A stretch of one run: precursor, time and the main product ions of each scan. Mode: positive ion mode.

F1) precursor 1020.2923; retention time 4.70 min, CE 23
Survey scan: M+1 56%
149.023;3
193.049;11
235.097;4
385.092;8
427.139;8
1003.265;100
1004.268;9

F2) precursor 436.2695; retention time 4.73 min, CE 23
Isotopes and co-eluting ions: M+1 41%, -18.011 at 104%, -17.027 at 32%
150.107;100
162.105;98
379.286;97

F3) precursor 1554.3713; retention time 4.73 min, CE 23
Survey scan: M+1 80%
193.050;18
385.092;22
577.133;19
769.174;12
961.217;18
1537.344;100
1538.347;10

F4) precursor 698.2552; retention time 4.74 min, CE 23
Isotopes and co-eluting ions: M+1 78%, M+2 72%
81.958;5
101.993;4
162.820;5
184.073;100
221.085;11
239.095;13
263.890;4
295.103;15
369.122;11
447.345;5
502.161;5
636.438;5
664.454;19

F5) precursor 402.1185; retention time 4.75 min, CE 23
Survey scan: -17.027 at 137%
77.881;85
97.033;89
128.885;95
147.071;100
166.213;89
242.095;87

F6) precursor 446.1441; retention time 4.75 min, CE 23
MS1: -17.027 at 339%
69.043;84
263.227;85
360.030;100
367.394;84
382.755;80
428.150;80
438.167;87

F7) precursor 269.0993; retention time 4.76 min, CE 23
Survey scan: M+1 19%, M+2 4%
269.099;100

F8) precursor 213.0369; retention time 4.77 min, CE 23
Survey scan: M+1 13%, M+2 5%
53.074;38
136.919;43
152.994;43
167.184;39
202.066;72
213.036;100

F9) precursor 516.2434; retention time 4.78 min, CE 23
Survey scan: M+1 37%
101.980;2
184.073;4
233.792;2
498.985;2
516.243;100

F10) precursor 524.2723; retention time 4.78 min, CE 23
104.107;13
105.110;5
133.169;3
167.980;4
184.073;100
185.077;12
186.078;5
217.891;3
463.219;23
506.352;9
524.273;97

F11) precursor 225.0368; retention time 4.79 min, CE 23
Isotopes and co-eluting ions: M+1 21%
59.010;93
69.921;100
78.016;81
113.982;86

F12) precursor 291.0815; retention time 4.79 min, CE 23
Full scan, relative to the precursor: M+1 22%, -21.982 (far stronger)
67.993;83
77.003;76
78.912;76
99.891;79
176.149;72
291.082;100

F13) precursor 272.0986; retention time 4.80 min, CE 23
58.961;1
71.035;1
131.880;2
161.940;1
221.084;2
269.810;2
272.098;100

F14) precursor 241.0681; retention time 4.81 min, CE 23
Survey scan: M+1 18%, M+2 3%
195.927;5
213.890;5
241.068;100

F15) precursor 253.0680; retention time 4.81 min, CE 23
54.971;94
133.944;95
173.038;100

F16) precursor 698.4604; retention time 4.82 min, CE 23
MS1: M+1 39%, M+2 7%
184.073;100
222.089;5
239.095;7
295.103;5
369.123;4
515.370;5
537.343;4
550.352;7
621.435;5
639.360;4
649.432;6
664.454;39

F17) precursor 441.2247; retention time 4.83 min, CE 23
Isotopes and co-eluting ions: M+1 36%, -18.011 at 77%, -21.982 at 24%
77.877;2
82.999;2
151.047;2
174.935;2
245.729;2
441.224;100

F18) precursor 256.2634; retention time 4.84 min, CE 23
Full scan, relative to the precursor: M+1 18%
256.263;100

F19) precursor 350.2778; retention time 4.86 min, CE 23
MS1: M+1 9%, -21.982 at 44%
90.977;4
220.934;2
262.722;2
282.905;3
350.278;100

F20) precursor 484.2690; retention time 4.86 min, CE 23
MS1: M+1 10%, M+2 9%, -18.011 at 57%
104.107;16
177.112;16
327.201;15
467.360;27
484.275;100

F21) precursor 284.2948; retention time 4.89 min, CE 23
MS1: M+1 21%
116.071;1
202.066;1
284.295;100

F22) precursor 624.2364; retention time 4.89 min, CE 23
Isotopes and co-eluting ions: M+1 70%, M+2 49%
90.989;8
94.925;8
184.073;100
185.077;13
239.095;14
258.922;8
266.102;10
328.979;8
599.949;9

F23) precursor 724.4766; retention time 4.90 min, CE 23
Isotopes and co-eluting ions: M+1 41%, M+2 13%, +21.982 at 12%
98.065;4
184.073;100
310.922;4
311.008;4
548.229;4
563.358;10
582.181;4
647.452;8
675.448;10
690.470;39

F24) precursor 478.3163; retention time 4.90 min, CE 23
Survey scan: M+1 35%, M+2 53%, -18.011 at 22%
84.870;66
90.969;53
147.131;61
202.089;100
366.098;60

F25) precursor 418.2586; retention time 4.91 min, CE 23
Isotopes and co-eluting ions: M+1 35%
50.977;66
82.868;66
112.099;65
125.837;72
202.066;100
324.314;66

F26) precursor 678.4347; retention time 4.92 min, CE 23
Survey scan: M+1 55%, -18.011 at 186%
184.073;100
185.077;10
186.077;6

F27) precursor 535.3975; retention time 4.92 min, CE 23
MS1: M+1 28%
96.052;2
131.886;2
219.799;2
246.775;2
270.211;2
281.052;3
299.061;5
503.107;2
535.396;100

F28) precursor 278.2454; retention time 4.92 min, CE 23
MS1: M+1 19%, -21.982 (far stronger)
53.942;14
61.051;13
66.894;15
125.979;15
217.880;19
278.244;100

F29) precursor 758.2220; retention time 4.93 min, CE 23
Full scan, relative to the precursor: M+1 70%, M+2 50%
149.045;11
167.055;10
184.074;9
202.089;6
221.085;14
225.043;9
239.095;15
281.051;33
287.325;4
295.103;7
299.062;100
299.082;7
313.113;4
341.019;8
355.070;36
359.028;42
369.124;5
415.036;41
429.088;61
475.005;4
503.107;54
758.223;9

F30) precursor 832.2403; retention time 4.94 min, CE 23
101.011;8
129.069;8
184.073;14
221.085;22
239.095;19
281.053;12
299.062;30
345.271;9
355.070;100
356.071;8
359.029;9
429.090;18
577.126;9
822.473;8

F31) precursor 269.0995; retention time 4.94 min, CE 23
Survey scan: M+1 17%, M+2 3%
269.099;100
269.227;1
269.266;1

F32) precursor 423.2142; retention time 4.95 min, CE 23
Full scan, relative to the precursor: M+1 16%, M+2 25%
50.636;3
64.754;3
87.404;3
106.557;3
107.182;3
110.150;3
112.341;3
209.413;3
222.630;3
239.602;3
342.460;3
387.358;3
423.214;100

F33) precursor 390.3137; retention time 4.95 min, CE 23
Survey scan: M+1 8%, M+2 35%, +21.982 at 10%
50.011;46
98.172;48
125.535;56
144.320;51
147.010;47
179.678;47
202.089;100

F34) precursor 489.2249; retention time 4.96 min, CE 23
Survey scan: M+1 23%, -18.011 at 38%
147.046;3
326.885;3
388.300;3
411.752;3
482.550;4
489.225;100

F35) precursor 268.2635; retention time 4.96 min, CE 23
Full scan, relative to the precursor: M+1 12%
57.930;2
268.264;100

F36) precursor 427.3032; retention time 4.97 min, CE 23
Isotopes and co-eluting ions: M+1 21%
64.062;1
86.986;1
88.978;1
143.844;1
202.188;1
229.238;1
232.869;1
427.303;100

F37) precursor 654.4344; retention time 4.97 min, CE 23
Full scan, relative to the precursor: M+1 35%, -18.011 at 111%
68.978;8
184.073;100
187.093;7
283.187;9
302.108;7
622.407;30
654.444;16

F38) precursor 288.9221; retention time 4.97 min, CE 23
90.977;42
220.935;100
256.265;40

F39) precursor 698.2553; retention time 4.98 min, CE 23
78.943;3
86.096;5
174.951;4
184.073;100
185.078;4
221.084;4
239.095;6
295.104;4
369.121;4
515.371;48
533.224;4
537.342;9
550.352;7
568.641;3
619.380;4
621.433;5
639.363;64
649.429;5
664.455;52

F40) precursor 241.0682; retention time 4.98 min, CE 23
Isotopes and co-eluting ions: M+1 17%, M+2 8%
50.986;28
172.084;31
202.089;60
211.067;32
241.068;100

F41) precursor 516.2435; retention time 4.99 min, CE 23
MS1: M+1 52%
104.107;5
184.073;8
297.906;2
326.406;2
444.788;2
498.379;5
516.243;100

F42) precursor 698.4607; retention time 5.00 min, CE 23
86.096;6
184.073;75
202.089;8
216.864;4
221.085;7
239.095;11
266.747;4
270.740;4
280.324;4
295.104;10
341.124;8
369.122;6
446.194;4
476.033;5
515.370;54
537.344;8
543.647;5
550.354;6
639.363;100
649.433;8
664.454;40

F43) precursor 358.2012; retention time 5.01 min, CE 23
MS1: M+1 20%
213.980;64
358.200;100

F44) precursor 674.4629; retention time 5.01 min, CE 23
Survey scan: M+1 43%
133.086;3
184.073;100

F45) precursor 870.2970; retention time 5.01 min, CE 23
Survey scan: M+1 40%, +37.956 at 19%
117.080;3
164.001;4
184.073;6
193.050;4
202.089;6
235.097;6
749.646;3
767.193;4
853.270;100
854.269;4

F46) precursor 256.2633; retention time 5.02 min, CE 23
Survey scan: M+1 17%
256.263;100

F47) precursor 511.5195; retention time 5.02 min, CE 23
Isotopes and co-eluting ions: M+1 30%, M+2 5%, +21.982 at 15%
104.107;100
110.019;64
184.074;93
390.655;70

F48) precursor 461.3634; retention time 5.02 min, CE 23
154.151;64
158.034;58
158.940;67
199.968;69
202.089;100
399.927;65
411.419;59
418.242;82

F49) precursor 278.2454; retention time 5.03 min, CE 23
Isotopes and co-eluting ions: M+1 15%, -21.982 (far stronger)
89.115;48
116.935;53
123.830;56
149.023;100
185.806;60

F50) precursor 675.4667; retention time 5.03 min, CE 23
184.073;100

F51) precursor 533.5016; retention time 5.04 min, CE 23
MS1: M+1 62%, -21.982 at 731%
75.942;21
119.123;19
350.995;18
392.324;100
393.299;19
423.384;19
438.206;19
455.810;20
465.109;22
467.429;18

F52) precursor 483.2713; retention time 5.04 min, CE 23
55.051;64
60.994;61
70.887;60
122.961;67
361.094;63
467.358;100
481.058;70

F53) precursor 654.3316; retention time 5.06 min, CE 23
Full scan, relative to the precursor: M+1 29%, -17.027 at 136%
158.074;18
169.004;17
174.849;16
184.073;100
202.193;20
351.815;21
466.878;20
622.407;51
622.610;19

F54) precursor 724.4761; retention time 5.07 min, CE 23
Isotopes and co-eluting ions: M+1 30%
88.112;10
101.957;4
103.990;4
134.899;4
184.073;100
204.907;4
262.107;4
563.359;16
632.430;5
637.345;11
647.448;9
675.446;13
690.468;41

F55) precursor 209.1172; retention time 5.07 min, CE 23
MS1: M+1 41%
135.080;89
209.117;100

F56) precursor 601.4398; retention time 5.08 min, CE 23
133.086;100
177.113;57
204.865;29
221.139;50
324.368;34
484.509;33

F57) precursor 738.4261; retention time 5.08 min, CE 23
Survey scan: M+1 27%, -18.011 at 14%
85.101;4
102.128;100
107.045;4
184.073;28
202.089;7
254.063;4
265.171;4
267.909;4
556.868;4

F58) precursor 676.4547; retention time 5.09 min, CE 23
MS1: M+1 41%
184.073;100
676.455;43

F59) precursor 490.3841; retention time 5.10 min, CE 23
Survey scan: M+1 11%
179.977;58
192.966;58
202.089;100
260.318;53
272.766;48

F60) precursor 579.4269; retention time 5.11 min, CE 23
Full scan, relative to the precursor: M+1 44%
133.086;100
177.112;68
199.126;41
202.089;58
203.821;34
221.139;40
291.875;32
386.372;32
460.804;30
520.293;32
542.683;31
553.812;31

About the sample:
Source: Homo sapiens
Instrument: Thermo Orbitrap Exploris 240
Preparation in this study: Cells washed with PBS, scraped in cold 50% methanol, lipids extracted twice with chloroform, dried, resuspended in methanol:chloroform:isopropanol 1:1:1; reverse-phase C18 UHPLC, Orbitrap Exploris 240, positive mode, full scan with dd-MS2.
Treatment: mock infection
Strain: HFF-hTERT fibroblasts
Time: 48 hours post infection
Material: cultured fibroblast cells
Sample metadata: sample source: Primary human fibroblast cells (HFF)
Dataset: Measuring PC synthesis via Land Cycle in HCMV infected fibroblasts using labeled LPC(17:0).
